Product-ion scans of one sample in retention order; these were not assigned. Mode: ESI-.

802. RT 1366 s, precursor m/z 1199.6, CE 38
           Ion m/z relative abundance
            1163.5                100

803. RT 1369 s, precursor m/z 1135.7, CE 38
           Ion m/z relative abundance
             379.3                  2
             389.3                 51
             390.3                  2
             407.3                 84
             408.3                  4
             417.3                 14
             435.3                 26
             436.4                  2
             463.4                  6
             491.3                  2
             543.3                 10
             571.3                  6
             643.4                 37
             671.4                100
             672.4                 12
             699.5                  8
             717.6                  6
             727.4                  9
             745.5                 27
             779.3                  6
             807.5                 31
             859.6                  2
             999.4                  4
            1006.0                  2
            1009.2                  4
            1017.2                  4
            1019.1                  4
            1066.1                  6
            1067.2                 10
            1068.1                  2
            1076.6                  2
            1080.7                  5
            1082.0                  5
            1088.9                  4
            1092.7                  2
            1098.7                  3

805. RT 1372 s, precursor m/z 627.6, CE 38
           Ion m/z relative abundance
             281.2                 10
             304.1                  7
             328.9                  7
             353.3                  6
             354.7                  6
             405.1                  6
             409.4                  6
             423.1                 13
             451.2                  9
             490.7                 82
             491.7                 19
             499.1                 16
             500.3                 16
             501.0                  9
             527.5                  6
             541.4                 12
             557.6                  6
             558.6                100
             559.6                 48
             564.8                  8
             567.1                 13
             568.4                 12
             570.2                  8
             580.8                  7
             581.5                  7
             583.4                 47
             584.5                 22
             585.5                  7
             589.6                 11
             591.8                 20
             599.7                  9
             607.1                 18
             609.8                  7
             610.8                 16
             611.7                 15
             627.2                  9

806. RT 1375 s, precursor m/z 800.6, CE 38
           Ion m/z relative abundance
             253.2                  9
             281.3                100
             283.4                  1
             309.3                  2
             337.4                  5
             339.4                 52
             367.5                  9
             478.4                  1
             518.4                  1
             536.4                 15
             564.5                  3
             713.5                  5
             742.0                  1
             742.6                  6

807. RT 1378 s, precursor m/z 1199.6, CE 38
           Ion m/z relative abundance
            1163.6                100

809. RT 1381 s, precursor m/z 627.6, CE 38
           Ion m/z relative abundance
             354.8                  6
             364.8                 15
             405.0                  8
             422.6                  6
             477.1                  8
             479.1                  5
             482.8                  6
             490.7                100
             491.6                 23
             499.6                  8
             500.8                 19
             501.7                  5
             524.6                  7
             537.3                  5
             540.2                  4
             558.7                 99
             559.7                 26
             567.3                 16
             568.6                  5
             569.5                  5
             572.8                  6
             573.8                  8
             583.2                 24
             583.9                  5
             587.0                  6
             589.4                  6
             591.4                 21
             597.4                  9
             606.8                 13
             607.9                  5
             609.4                 21
             610.3                 10
             611.5                 14
             615.0                  5
             618.4                  6
             627.3                 27

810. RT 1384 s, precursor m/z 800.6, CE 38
           Ion m/z relative abundance
             253.2                 28
             277.2                  2
             281.3                100
             282.3                  1
             309.4                  2
             337.4                  3
             339.4                 52
             367.4                 29
             403.4                  2
             431.3                  2
             478.3                  2
             518.4                  2
             536.5                 15
             564.0                  1
             564.6                  8
             713.6                 10
             731.5                  1
             732.7                  1
             740.4                  1
             742.5                 19
             743.6                  3

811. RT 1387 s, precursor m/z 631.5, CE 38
           Ion m/z relative abundance
             358.8                 10
             375.3                 26
             376.6                 16
             377.4                 25
             403.4                 13
             430.9                 10
             447.3                 11
             494.7                 83
             495.9                  9
             502.5                 13
             504.9                  9
             509.4                  9
             512.9                 11
             531.2                  8
             561.7                 11
             562.7                100
             563.8                  8
             571.0                 25
             571.9                 16
             573.0                 12
             573.6                 10
             585.4                 21
             586.3                 10
             587.5                 33
             588.5                 15
             589.1                  8
             595.3                 23
             603.8                 11
             604.7                  9
             610.9                 14
             612.2                 14
             613.2                 32
             613.9                 18
             614.8                 11
             615.6                 28
             631.2                 25

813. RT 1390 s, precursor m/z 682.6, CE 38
           Ion m/z relative abundance
             267.3                  6
             309.4                  4
             316.3                  3
             337.4                 23
             365.3                  3
             366.4                 12
             367.5                 74
             382.8                  9
             383.5                100
             390.5                  3
             398.3                  3
             408.6                  9
             410.5                 15
             422.5                 42
             426.5                 20
             434.4                  7
             438.5                 25
             485.2                  4
             546.1                  7
             564.5                  3
             566.5                  5
             613.8                  6
             614.6                  4
             616.6                  7
             622.2                  4
             628.6                 10
             635.8                  7
             636.7                  4
             638.2                  9
             644.7                  3
             646.1                 18
             646.7                 67
             652.9                  5
             664.4                 25
             665.0                  8
             682.3                  3

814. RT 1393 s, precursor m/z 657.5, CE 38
           Ion m/z relative abundance
             210.9                  5
             375.4                 66
             384.9                 10
             393.4                 20
             401.4                  5
             403.2                 16
             419.3                  7
             421.6                  6
             452.9                 10
             519.9                 13
             520.8                 38
             530.5                 16
             538.7                  5
             541.9                  8
             553.6                  5
             584.9                  7
             588.6                100
             589.7                 21
             597.1                  9
             597.7                  6
             598.4                  5
             603.6                 10
             610.9                 14
             611.7                 15
             613.2                 14
             618.0                  5
             619.4                  6
             620.8                 12
             621.7                 15
             629.2                 12
             636.9                  5
             639.3                 16
             640.5                 17
             641.5                 14
             642.6                  9
             657.6                  5

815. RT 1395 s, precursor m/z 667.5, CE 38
           Ion m/z relative abundance
             530.6                  3
             540.8                  1
             597.8                  1
             598.7                  8
             599.6                  2
             620.8                 35
             621.6                100
             623.4                  2
             624.3                  1
             631.5                  3
             640.1                  1
             647.2                  1
             648.4                  1

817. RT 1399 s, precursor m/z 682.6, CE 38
           Ion m/z relative abundance
             255.4                  2
             267.3                  4
             284.3                  2
             337.5                 27
             351.5                  2
             355.4                  2
             365.4                  3
             367.5                  8
             378.4                  2
             382.8                 17
             383.5                100
             390.3                  2
             397.5                  2
             408.6                  2
             410.5                  2
             411.4                  1
             422.5                  3
             424.5                  2
             426.5                 20
             438.4                 25
             616.6                  2
             636.7                  2
             637.6                  1
             646.7                 36
             650.6                  2
             663.3                  1
             664.7                  9

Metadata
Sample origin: Homo sapiens
Mass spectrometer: Thermo LTQ XL
Study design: Lipidomics of phospholipids co-purified with the human LAT1-4F2hc amino acid transporter complex expressed in HEK cells. Untreated complex is compared with a progressively delipidated complex to tell which lipids bind most tightly.
Method: reversed phase C18, LC-MS/MS, Thermo LTQ XL
Material: LAT1-4F2hc complex purified from HEK cells
Treatment: untreated
Genotype: wild type
Sample: chromatography: Reversed phase; Thermo Acclaim PepMap 100 C18 (150 x 0.007 mm, 3um, 100A)
Title: LAT1-4F2hc Lipidomics
Accession: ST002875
